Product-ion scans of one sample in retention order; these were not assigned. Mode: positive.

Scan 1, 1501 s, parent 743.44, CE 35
725.46: 100; 699.59: 50; 255.25: 24; 320.18: 19; 436.18: 18; 337.15: 13; 272.21: 13; 726.55: 13; 454.27: 12; 713.51: 11; 472.36: 8; 664.50: 7; 385.30: 6; 681.48: 6

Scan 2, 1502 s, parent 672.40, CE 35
628.50: 100; 255.14: 33; 654.52: 29; 574.26: 24; 655.44: 14; 272.36: 8; 530.39: 7; 653.88: 7; 642.59: 7; 637.50: 6; 593.48: 6; 270.21: 6; 472.52: 5; 368.35: 5

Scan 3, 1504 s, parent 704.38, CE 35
316.08: 100; 686.59: 72; 429.29: 57; 298.05: 42; 668.48: 32; 389.35: 30; 685.67: 29; 276.24: 29; 258.18: 25; 428.59: 18; 288.16: 12; 502.28: 12; 411.17: 11; 240.23: 10

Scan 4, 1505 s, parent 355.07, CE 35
267.00: 100; 284.98: 15; 337.13: 6; 336.39: 4; 339.13: 3; 338.30: 3; 311.29: 2; 268.99: 2; 284.32: 2; 346.45: 1

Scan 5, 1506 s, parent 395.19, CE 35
367.21: 100; 195.06: 87; 376.92: 48; 298.19: 37; 324.17: 32; 201.04: 11; 378.10: 10; 385.64: 10; 326.17: 9; 386.64: 9; 297.31: 7; 193.14: 6; 306.07: 6; 278.14: 6

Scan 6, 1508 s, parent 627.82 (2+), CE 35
575.40: 100; 514.32: 49; 517.96: 37; 618.97: 29; 503.98: 28; 921.63: 27; 579.40: 23; 890.49: 21; 1034.62: 19; 576.03: 16; 563.95: 14; 610.26: 13; 775.51: 12; 461.31: 12

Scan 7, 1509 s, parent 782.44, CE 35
764.48: 100; 654.44: 91; 636.48: 80; 565.43: 62; 494.35: 61; 466.33: 40; 395.24: 34; 324.13: 24; 537.48: 23; 608.59: 19; 685.47: 14; 459.54: 10; 588.38: 10; 618.46: 7

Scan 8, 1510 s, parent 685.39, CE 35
539.31: 100; 459.34: 82; 440.27: 66; 298.07: 64; 667.58: 51; 468.25: 48; 369.20: 40; 397.14: 34; 511.39: 32; 289.29: 29; 227.15: 23; 649.47: 21; 557.37: 19; 521.37: 19

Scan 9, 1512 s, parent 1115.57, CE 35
853.57: 100; 782.51: 27; 707.44: 12; 565.36: 12; 636.41: 11; 969.59: 8; 827.52: 7; 898.56: 7; 494.38: 7; 852.59: 6; 1097.58: 6; 710.53: 6; 764.53: 5; 880.47: 5

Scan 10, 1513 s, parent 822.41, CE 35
804.49: 100; 579.36: 9; 707.66: 4; 480.36: 3; 762.52: 2; 786.46: 2; 760.51: 2; 595.37: 2; 577.51: 2; 559.39: 1; 694.48: 1; 805.43: 1; 551.32: 1; 706.72: 1

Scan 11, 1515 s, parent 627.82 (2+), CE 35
575.47: 100; 514.49: 44; 518.00: 33; 921.59: 24; 504.02: 21; 579.34: 19; 618.89: 19; 1034.69: 17; 461.62: 16; 890.47: 16; 563.93: 11; 480.30: 10; 822.52: 10; 775.45: 9

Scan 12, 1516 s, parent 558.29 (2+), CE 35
782.52: 100; 541.38: 83; 391.76: 66; 513.36: 51; 853.55: 50; 549.38: 46; 430.27: 45; 685.46: 44; 427.35: 40; 263.09: 33; 384.29: 25; 540.59: 25; 334.15: 22; 412.19: 21

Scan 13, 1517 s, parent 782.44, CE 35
764.53: 100; 654.39: 92; 636.46: 79; 494.40: 69; 565.46: 63; 466.31: 39; 395.27: 34; 608.38: 23; 324.26: 23; 537.29: 23; 685.48: 17; 763.81: 12; 459.40: 10; 588.65: 8

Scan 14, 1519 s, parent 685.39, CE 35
459.30: 100; 539.48: 92; 298.24: 74; 440.26: 73; 667.44: 57; 468.33: 51; 397.31: 44; 369.21: 39; 289.25: 32; 649.44: 30; 511.40: 29; 227.16: 23; 521.36: 21; 388.38: 20

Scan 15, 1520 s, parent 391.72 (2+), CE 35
343.39: 100; 685.47: 67; 636.41: 28; 686.54: 19; 278.13: 18; 373.99: 17; 373.02: 13; 588.39: 13; 277.21: 11; 565.44: 11; 637.47: 10; 346.14: 9; 147.11: 9; 654.47: 9

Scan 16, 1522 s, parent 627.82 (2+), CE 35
575.42: 100; 514.34: 46; 517.83: 29; 921.60: 26; 503.96: 22; 618.95: 22; 579.38: 21; 890.50: 19; 461.63: 18; 1034.64: 17; 610.18: 15; 775.51: 11; 480.24: 10; 822.52: 10

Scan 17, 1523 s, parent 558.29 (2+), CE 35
782.53: 100; 541.40: 92; 391.83: 69; 513.38: 59; 853.55: 56; 549.39: 49; 685.45: 48; 427.31: 42; 430.31: 41; 263.19: 35; 384.30: 28; 540.56: 24; 334.17: 21; 412.38: 21

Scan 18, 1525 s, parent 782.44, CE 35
764.58: 100; 654.40: 98; 636.42: 82; 494.36: 62; 565.38: 58; 466.40: 37; 395.26: 32; 537.40: 23; 324.14: 23; 608.42: 20; 685.48: 15; 459.33: 10; 588.48: 9; 763.60: 7

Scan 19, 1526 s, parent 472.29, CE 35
255.06: 100; 272.18: 37; 454.29: 23; 175.20: 18; 442.33: 17; 212.17: 12; 455.26: 10; 158.13: 7; 280.12: 7; 140.06: 7; 436.31: 5; 453.46: 5; 393.28: 4; 437.24: 4

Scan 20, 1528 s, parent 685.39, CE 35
539.28: 100; 459.48: 89; 440.25: 73; 298.16: 61; 667.56: 60; 468.21: 48; 397.22: 36; 649.36: 35; 369.30: 32; 289.26: 31; 511.34: 28; 666.88: 23; 521.46: 23; 227.18: 22

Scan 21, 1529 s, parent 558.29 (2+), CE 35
541.25: 100; 782.53: 80; 391.83: 54; 513.41: 43; 853.56: 43; 549.38: 39; 430.31: 38; 685.48: 37; 427.22: 32; 263.11: 28; 384.32: 25; 412.16: 20; 334.10: 18; 514.37: 10

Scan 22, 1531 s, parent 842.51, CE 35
824.70: 100; 798.61: 79; 436.16: 48; 535.24: 32; 824.05: 26; 454.22: 26; 553.37: 25; 255.15: 21; 812.71: 20; 272.24: 18; 825.72: 18; 472.29: 15; 571.42: 13; 780.62: 11

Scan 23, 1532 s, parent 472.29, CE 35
255.17: 100; 272.17: 40; 454.27: 25; 442.32: 18; 175.17: 16; 212.09: 15; 254.27: 11; 455.31: 10; 158.17: 8; 139.98: 7; 280.20: 6; 437.31: 4; 436.33: 4; 393.30: 4

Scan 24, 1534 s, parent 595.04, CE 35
418.05: 100; 577.38: 96; 266.02: 66; 475.04: 40; 486.85: 39; 352.04: 38; 578.25: 26; 386.11: 16; 472.12: 14; 231.94: 13; 576.20: 12; 265.01: 12; 487.80: 11; 585.74: 11

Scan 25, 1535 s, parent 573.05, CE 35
209.98: 100; 556.10: 50; 555.28: 35; 554.47: 30; 255.17: 11; 459.23: 8; 256.17: 8; 421.13: 8; 563.43: 6; 403.97: 5; 272.29: 4; 178.07: 4; 542.49: 4; 475.21: 4

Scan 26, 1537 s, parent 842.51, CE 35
824.60: 100; 798.54: 68; 436.25: 42; 535.33: 24; 825.58: 20; 454.29: 17; 553.48: 15; 472.28: 13; 812.74: 12; 272.14: 12; 571.48: 11; 823.53: 9; 255.18: 9; 353.18: 8

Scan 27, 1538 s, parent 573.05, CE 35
210.01: 100; 556.13: 42; 555.40: 40; 554.43: 33; 255.05: 10; 256.07: 8; 178.06: 5; 542.31: 5; 459.31: 5; 421.34: 4; 563.67: 4; 538.12: 4; 403.94: 4; 537.28: 4

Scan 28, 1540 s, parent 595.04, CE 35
418.08: 100; 577.38: 81; 265.96: 70; 475.17: 46; 352.16: 40; 578.16: 39; 486.95: 29; 386.09: 18; 576.46: 18; 232.07: 15; 264.90: 13; 472.02: 13; 488.15: 9; 585.62: 9

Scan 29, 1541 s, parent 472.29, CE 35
255.14: 100; 272.16: 41; 454.29: 27; 442.36: 21; 175.10: 17; 212.15: 15; 254.36: 14; 455.29: 12; 157.92: 11; 280.18: 7; 140.01: 7; 436.27: 7; 453.46: 4; 437.29: 4

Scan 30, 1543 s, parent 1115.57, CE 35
853.62: 100; 782.55: 28; 853.00: 21; 565.40: 12; 636.47: 12; 707.49: 11; 969.73: 9; 898.38: 8; 1097.60: 7; 827.42: 7; 880.42: 6; 781.63: 6; 494.20: 6; 764.50: 6

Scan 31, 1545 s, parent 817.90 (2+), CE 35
1121.68: 100; 1122.74: 27; 1222.72: 25; 612.04: 14; 514.21: 13; 561.57: 10; 809.16: 9; 668.51: 8; 413.16: 8; 300.12: 8; 761.67: 7; 1223.74: 7; 766.51: 6; 1335.79: 5

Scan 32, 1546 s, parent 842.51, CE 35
824.62: 100; 798.59: 78; 436.20: 42; 823.97: 27; 535.31: 24; 454.18: 23; 553.42: 22; 272.19: 19; 825.68: 17; 812.61: 16; 255.21: 15; 571.37: 13; 472.48: 12; 780.50: 11

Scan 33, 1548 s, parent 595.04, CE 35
418.03: 100; 577.34: 74; 266.02: 62; 352.09: 47; 578.21: 43; 475.11: 41; 487.13: 16; 576.39: 14; 231.92: 13; 386.24: 13; 265.10: 11; 472.10: 11; 419.10: 9; 488.20: 9

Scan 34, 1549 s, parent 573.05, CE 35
210.00: 100; 556.08: 57; 554.58: 39; 555.36: 19; 255.07: 11; 563.21: 9; 256.12: 7; 459.10: 7; 178.05: 6; 420.98: 6; 563.99: 5; 291.21: 5; 362.05: 5; 542.47: 4

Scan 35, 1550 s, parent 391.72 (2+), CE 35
343.38: 100; 685.46: 69; 374.03: 34; 278.05: 30; 636.43: 27; 373.02: 23; 686.55: 21; 346.12: 20; 277.10: 17; 588.52: 12; 565.40: 11; 129.03: 9; 654.53: 9; 494.30: 8

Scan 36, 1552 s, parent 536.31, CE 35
260.16: 100; 390.10: 60; 277.00: 52; 518.21: 11; 345.15: 10; 249.12: 9; 243.19: 7; 423.23: 5; 501.36: 4; 519.28: 4; 242.26: 2; 225.01: 1; 517.20: 1; 490.15: 1

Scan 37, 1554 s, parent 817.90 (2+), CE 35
1121.67: 100; 1122.76: 32; 1222.73: 23; 514.30: 15; 561.60: 13; 612.03: 11; 668.64: 11; 809.09: 9; 413.08: 9; 761.72: 8; 300.07: 8; 800.61: 7; 799.90: 7; 799.18: 7

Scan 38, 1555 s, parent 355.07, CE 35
267.03: 100; 284.97: 18; 337.10: 9; 339.19: 5; 338.20: 2; 336.25: 2; 311.14: 2; 269.19: 2; 241.10: 1; 261.01: 1

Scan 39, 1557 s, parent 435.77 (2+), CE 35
743.59: 100; 744.67: 27; 672.60: 19; 426.91: 16; 417.14: 13; 418.15: 9; 472.30: 8; 323.04: 5; 416.48: 5; 321.02: 4; 391.10: 4; 673.61: 4; 399.11: 4; 425.92: 4

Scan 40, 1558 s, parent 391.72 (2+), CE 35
343.39: 100; 685.42: 66; 374.06: 40; 372.93: 29; 636.38: 26; 278.10: 22; 686.46: 20; 346.13: 16; 277.26: 16; 588.50: 11; 129.09: 10; 654.47: 10; 362.06: 9; 494.41: 9

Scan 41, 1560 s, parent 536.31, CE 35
260.17: 100; 390.13: 62; 276.99: 49; 518.25: 9; 345.26: 9; 249.17: 9; 243.17: 7; 423.25: 6; 501.30: 4; 519.24: 3; 517.44: 3; 242.20: 2; 433.34: 2; 527.12: 1

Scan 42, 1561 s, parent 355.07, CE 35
267.10: 100; 284.99: 15; 337.04: 8; 339.19: 5; 336.18: 3; 338.16: 3; 311.22: 2; 269.12: 2; 284.32: 1; 178.07: 1

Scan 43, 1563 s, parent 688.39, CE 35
401.33: 100; 670.40: 90; 652.30: 65; 521.29: 59; 539.27: 58; 470.24: 53; 557.27: 46; 488.54: 38; 383.38: 37; 634.41: 18; 590.29: 15; 408.12: 13; 456.31: 13; 503.32: 12

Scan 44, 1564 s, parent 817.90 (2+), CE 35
1121.66: 100; 1122.73: 31; 1222.74: 25; 800.13: 17; 514.30: 17; 612.12: 16; 1223.75: 11; 413.02: 11; 668.45: 9; 799.28: 9; 300.04: 9; 761.68: 8; 561.36: 8; 808.99: 7

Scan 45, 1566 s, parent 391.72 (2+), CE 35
343.39: 100; 685.50: 60; 374.08: 50; 372.92: 43; 278.23: 29; 636.33: 27; 346.12: 23; 686.57: 23; 277.20: 20; 565.41: 11; 654.43: 11; 588.43: 10; 129.11: 10; 147.10: 9

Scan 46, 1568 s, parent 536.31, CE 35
260.14: 100; 390.09: 59; 277.22: 48; 518.36: 12; 526.38: 11; 345.16: 10; 249.12: 10; 243.18: 7; 276.58: 6; 527.04: 4; 423.28: 4; 517.57: 4; 501.42: 3; 519.39: 3

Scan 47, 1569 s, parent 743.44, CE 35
725.60: 100; 699.50: 54; 255.16: 23; 320.19: 19; 436.18: 19; 726.63: 14; 272.23: 13; 724.88: 13; 713.54: 12; 454.19: 12; 337.26: 11; 472.40: 9; 707.51: 7; 664.45: 7

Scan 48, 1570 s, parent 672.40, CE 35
628.47: 100; 654.39: 38; 255.10: 35; 574.26: 34; 655.41: 17; 642.42: 9; 270.15: 8; 272.33: 8; 472.32: 7; 530.49: 7; 653.24: 6; 385.32: 5; 662.59: 5; 610.39: 5

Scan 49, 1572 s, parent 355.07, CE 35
267.00: 100; 285.05: 12; 337.10: 7; 339.11: 4; 284.39: 3; 338.14: 3; 336.29: 2; 311.27: 2; 268.86: 2; 327.24: 1

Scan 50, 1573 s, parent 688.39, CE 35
401.30: 100; 670.57: 73; 521.30: 63; 669.80: 59; 652.47: 49; 539.40: 45; 488.36: 43; 590.12: 37; 470.25: 37; 383.24: 34; 557.24: 31; 574.13: 19; 651.71: 19; 477.08: 18

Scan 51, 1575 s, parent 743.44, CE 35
725.58: 100; 699.50: 57; 255.18: 26; 320.11: 20; 436.35: 17; 272.23: 17; 337.12: 17; 726.55: 15; 724.83: 15; 454.34: 11; 713.50: 11; 472.41: 10; 664.55: 8; 681.55: 8

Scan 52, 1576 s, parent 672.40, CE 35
628.47: 100; 255.20: 36; 574.45: 35; 654.53: 30; 655.50: 17; 653.77: 14; 272.30: 11; 530.34: 9; 270.06: 8; 593.42: 7; 642.57: 6; 472.43: 5; 385.29: 5; 573.77: 5

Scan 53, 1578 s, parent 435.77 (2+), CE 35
743.61: 100; 744.66: 27; 417.01: 23; 426.69: 22; 672.56: 15; 418.09: 15; 427.49: 7; 472.28: 7; 673.54: 5; 399.07: 4; 571.60: 4; 323.21: 4; 725.55: 3; 400.04: 3

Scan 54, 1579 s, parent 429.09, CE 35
341.04: 100; 419.92: 23; 411.11: 14; 358.27: 10; 410.22: 8; 319.01: 5; 359.07: 4; 385.08: 2; 367.36: 2; 357.02: 2; 315.07: 2; 392.10: 2; 208.97: 2; 368.15: 1

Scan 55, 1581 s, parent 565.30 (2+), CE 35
547.18: 100; 796.55: 95; 555.37: 88; 398.86: 71; 556.41: 68; 537.41: 56; 699.51: 45; 867.62: 45; 546.41: 38; 391.76: 36; 434.29: 29; 548.12: 28; 263.04: 27; 334.10: 24

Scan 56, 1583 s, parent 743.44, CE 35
725.58: 100; 699.51: 59; 255.21: 28; 436.20: 22; 320.22: 20; 724.87: 18; 337.16: 17; 272.24: 17; 726.55: 15; 454.22: 14; 713.54: 11; 472.35: 10; 664.45: 10; 707.36: 8

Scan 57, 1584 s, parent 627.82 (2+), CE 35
575.45: 100; 514.43: 44; 517.82: 28; 921.57: 27; 610.18: 26; 503.92: 25; 619.12: 22; 579.36: 19; 890.51: 17; 1034.67: 16; 563.97: 11; 480.29: 11; 609.39: 11; 518.76: 10

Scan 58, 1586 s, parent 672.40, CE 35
628.54: 100; 654.45: 47; 255.08: 44; 574.30: 32; 655.36: 23; 653.73: 16; 272.29: 10; 642.52: 10; 637.58: 6; 663.38: 6; 472.34: 6; 610.51: 6; 530.50: 6; 619.34: 5

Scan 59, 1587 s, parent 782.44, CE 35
764.52: 100; 654.57: 74; 636.37: 65; 565.43: 49; 494.29: 44; 466.29: 29; 395.23: 29; 608.39: 22; 537.50: 18; 324.24: 16; 763.73: 12; 653.85: 12; 685.60: 11; 459.31: 8

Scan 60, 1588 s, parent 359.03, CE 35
341.07: 100; 340.41: 25; 270.06: 16; 187.08: 15; 269.03: 12; 327.10: 8; 271.15: 8; 315.13: 6; 331.19: 6; 268.04: 6; 358.88: 5; 288.05: 4; 314.15: 4; 313.14: 4

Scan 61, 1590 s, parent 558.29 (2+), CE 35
541.35: 100; 782.50: 65; 513.37: 65; 391.81: 48; 430.27: 43; 549.40: 42; 853.51: 33; 685.45: 32; 427.34: 30; 540.48: 29; 384.27: 26; 412.30: 24; 263.10: 21; 514.39: 15

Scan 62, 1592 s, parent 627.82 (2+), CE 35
575.50: 100; 514.43: 47; 517.78: 29; 503.93: 28; 610.10: 26; 618.98: 25; 579.37: 19; 921.56: 18; 890.51: 16; 1034.66: 14; 480.32: 12; 775.52: 12; 561.36: 11; 461.24: 11

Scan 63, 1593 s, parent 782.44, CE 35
764.50: 100; 654.42: 90; 636.44: 72; 494.32: 72; 565.44: 55; 466.37: 32; 395.32: 28; 608.48: 25; 685.56: 21; 537.39: 20; 324.20: 19; 763.47: 13; 588.55: 12; 459.34: 11

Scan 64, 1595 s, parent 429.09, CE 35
341.05: 100; 411.07: 11; 420.08: 11; 410.18: 9; 358.69: 8; 318.99: 5; 329.01: 4; 419.43: 3; 392.98: 3; 400.17: 3; 385.16: 2; 368.23: 2; 412.15: 2; 357.21: 2

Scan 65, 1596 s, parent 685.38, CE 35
539.27: 100; 667.46: 76; 666.69: 74; 298.15: 66; 459.42: 62; 649.19: 56; 468.33: 52; 440.42: 41; 511.37: 40; 450.28: 36; 668.23: 33; 397.30: 33; 369.13: 32; 289.32: 26

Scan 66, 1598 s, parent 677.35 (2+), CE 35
575.45: 100; 1034.71: 72; 563.93: 48; 618.98: 41; 921.55: 31; 668.33: 30; 579.31: 25; 989.65: 22; 461.70: 19; 566.40: 16; 609.93: 14; 480.27: 14; 874.58: 13; 555.00: 13

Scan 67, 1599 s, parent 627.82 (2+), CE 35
575.37: 100; 514.35: 55; 517.92: 40; 610.13: 36; 619.03: 30; 921.54: 28; 503.86: 25; 579.41: 23; 1034.64: 22; 461.60: 21; 890.55: 19; 576.00: 17; 775.47: 16; 609.23: 15

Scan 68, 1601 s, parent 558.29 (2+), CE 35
541.34: 100; 513.40: 62; 782.53: 57; 430.31: 50; 391.85: 46; 853.58: 30; 540.47: 29; 384.27: 29; 685.46: 28; 549.48: 27; 427.28: 26; 412.35: 21; 263.14: 18; 539.61: 16

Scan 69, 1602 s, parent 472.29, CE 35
255.09: 100; 454.09: 51; 272.25: 48; 442.36: 26; 175.07: 26; 254.36: 18; 455.18: 17; 212.16: 15; 462.94: 9; 158.18: 8; 280.18: 7; 140.13: 7; 436.35: 6; 425.88: 5

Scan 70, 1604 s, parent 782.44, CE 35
764.45: 100; 654.48: 81; 636.37: 75; 565.32: 60; 494.27: 60; 466.36: 28; 395.33: 24; 608.48: 18; 763.64: 18; 537.44: 18; 324.17: 17; 459.30: 13; 685.56: 11; 762.11: 11

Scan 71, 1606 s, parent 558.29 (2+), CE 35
541.40: 100; 782.57: 60; 513.47: 48; 430.30: 45; 391.77: 39; 549.47: 37; 853.59: 31; 384.26: 29; 427.35: 23; 539.70: 23; 685.49: 22; 540.62: 22; 263.10: 18; 412.23: 18

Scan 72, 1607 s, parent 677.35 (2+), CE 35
575.43: 100; 1034.63: 72; 563.90: 57; 659.21: 35; 668.68: 27; 579.28: 27; 921.61: 26; 618.80: 26; 989.48: 17; 1035.71: 17; 461.49: 16; 566.30: 15; 660.20: 14; 480.23: 14

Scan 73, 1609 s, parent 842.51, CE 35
824.60: 100; 798.65: 49; 436.32: 27; 535.18: 18; 823.45: 16; 553.38: 16; 825.71: 16; 454.28: 15; 272.31: 14; 812.51: 14; 508.37: 9; 255.16: 8; 806.20: 8; 571.52: 8

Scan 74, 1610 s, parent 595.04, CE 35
577.36: 100; 418.06: 49; 266.11: 34; 576.44: 30; 352.14: 29; 475.03: 29; 578.23: 26; 585.22: 14; 558.98: 13; 472.05: 13; 231.89: 9; 487.04: 9; 586.01: 9; 386.16: 8

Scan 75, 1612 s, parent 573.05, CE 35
555.15: 100; 210.05: 94; 556.08: 54; 554.22: 46; 563.47: 18; 536.38: 16; 254.98: 15; 466.73: 12; 256.20: 12; 553.10: 11; 564.23: 10; 479.09: 10; 542.21: 10; 459.27: 9

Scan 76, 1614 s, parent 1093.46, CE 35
688.15: 100; 488.29: 96; 619.28: 88; 1075.51: 47; 734.55: 43; 717.49: 41; 801.32: 28; 1076.55: 27; 706.33: 25; 716.52: 21; 475.42: 19; 360.11: 16; 470.25: 15; 341.98: 13

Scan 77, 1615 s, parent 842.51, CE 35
824.47: 100; 798.62: 53; 436.21: 31; 825.46: 18; 553.38: 15; 535.49: 15; 823.40: 13; 454.28: 12; 812.75: 11; 534.88: 11; 571.51: 10; 272.22: 8; 255.14: 8; 797.72: 7

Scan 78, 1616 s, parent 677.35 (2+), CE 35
575.41: 100; 1034.62: 81; 659.26: 78; 618.94: 50; 921.62: 45; 563.89: 44; 668.55: 38; 579.30: 34; 562.57: 25; 657.08: 25; 480.26: 23; 555.20: 23; 609.82: 22; 517.97: 21

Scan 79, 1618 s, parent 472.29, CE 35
255.17: 100; 454.25: 50; 272.20: 34; 442.35: 24; 455.13: 20; 175.04: 17; 212.15: 11; 254.17: 10; 436.11: 10; 453.57: 10; 158.17: 8; 426.26: 8; 452.05: 7; 139.95: 6

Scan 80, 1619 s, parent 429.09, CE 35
341.06: 100; 411.15: 12; 358.69: 8; 410.20: 8; 419.93: 8; 319.08: 5; 358.07: 3; 400.26: 2; 357.36: 2; 329.18: 2; 367.25: 2; 385.17: 2; 393.13: 2; 408.95: 1

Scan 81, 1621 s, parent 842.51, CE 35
824.72: 100; 798.66: 67; 436.19: 29; 823.88: 27; 553.32: 25; 728.03: 18; 812.56: 17; 535.43: 17; 796.12: 13; 571.47: 11; 255.35: 10; 806.44: 9; 780.49: 9; 825.74: 9

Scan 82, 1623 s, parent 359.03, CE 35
341.14: 100; 340.51: 33; 270.06: 20; 269.06: 12; 271.01: 11; 187.07: 11; 327.10: 10; 315.21: 7; 342.15: 7; 268.06: 7; 323.01: 5; 331.19: 5; 313.11: 5; 287.30: 4

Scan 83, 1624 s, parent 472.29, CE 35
255.19: 100; 454.08: 52; 272.27: 45; 442.39: 20; 175.05: 17; 212.17: 14; 455.25: 14; 436.14: 12; 254.46: 10; 425.94: 10; 463.03: 8; 140.12: 8; 158.18: 8; 280.31: 6

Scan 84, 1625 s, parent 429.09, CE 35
341.05: 100; 411.11: 10; 419.74: 7; 410.30: 7; 358.06: 7; 358.95: 5; 318.90: 4; 385.23: 2; 420.65: 2; 412.13: 2; 368.03: 2; 329.01: 2; 393.10: 1; 325.14: 1

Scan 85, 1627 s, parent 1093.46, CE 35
619.29: 100; 488.20: 80; 688.36: 69; 1075.76: 69; 717.48: 42; 1076.73: 40; 734.61: 28; 360.23: 25; 606.47: 22; 801.23: 16; 1074.63: 15; 1057.67: 14; 716.60: 14; 1049.58: 14

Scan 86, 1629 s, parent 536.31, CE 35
260.13: 100; 390.07: 52; 277.05: 45; 518.23: 14; 345.15: 11; 243.26: 8; 249.21: 7; 501.36: 7; 517.42: 5; 519.25: 4; 423.15: 4; 526.19: 3; 499.87: 3; 527.04: 3

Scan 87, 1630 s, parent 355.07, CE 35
267.06: 100; 284.87: 16; 337.08: 6; 339.17: 5; 336.42: 2; 269.00: 2; 338.08: 1

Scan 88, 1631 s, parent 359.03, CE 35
340.96: 100; 270.02: 12; 269.01: 11; 327.10: 7; 342.15: 7; 187.12: 6; 267.91: 6; 271.05: 5; 315.12: 3; 288.12: 3; 330.20: 3; 254.16: 3; 314.32: 3; 359.11: 3

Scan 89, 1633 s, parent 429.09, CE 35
340.99: 100; 411.13: 12; 358.55: 9; 410.26: 6; 419.74: 6; 318.94: 4; 412.08: 2; 420.43: 2; 357.51: 2; 385.08: 2; 392.99: 1; 382.98: 1; 329.18: 1; 400.56: 1

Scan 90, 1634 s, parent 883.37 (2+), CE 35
865.68: 100; 637.45: 82; 864.60: 79; 765.58: 75; 912.54: 57; 856.33: 39; 766.53: 35; 1113.70: 30; 708.42: 28; 1284.76: 27; 757.56: 27; 1227.81: 26; 1056.57: 25; 1170.67: 22

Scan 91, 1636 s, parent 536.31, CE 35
260.15: 100; 277.07: 56; 390.22: 55; 518.17: 18; 345.30: 10; 249.24: 8; 243.17: 6; 517.30: 6; 519.26: 6; 526.46: 4; 389.47: 4; 490.12: 4; 423.26: 4; 501.48: 4

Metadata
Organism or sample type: Homo sapiens
Acquired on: Thermo LTQ XL
Treatment: exercise on treadmill
Method: gel loaded with 2ug_Protein
Fraction: gel slice N
Material: sweat
Run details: chromatography: Reversed phase; Easy-Spray PepMap 50µm x 150µm, 100Å, 2µm
Project: The in-gel proteomic characterization of exercise-induced sweat - (part III)
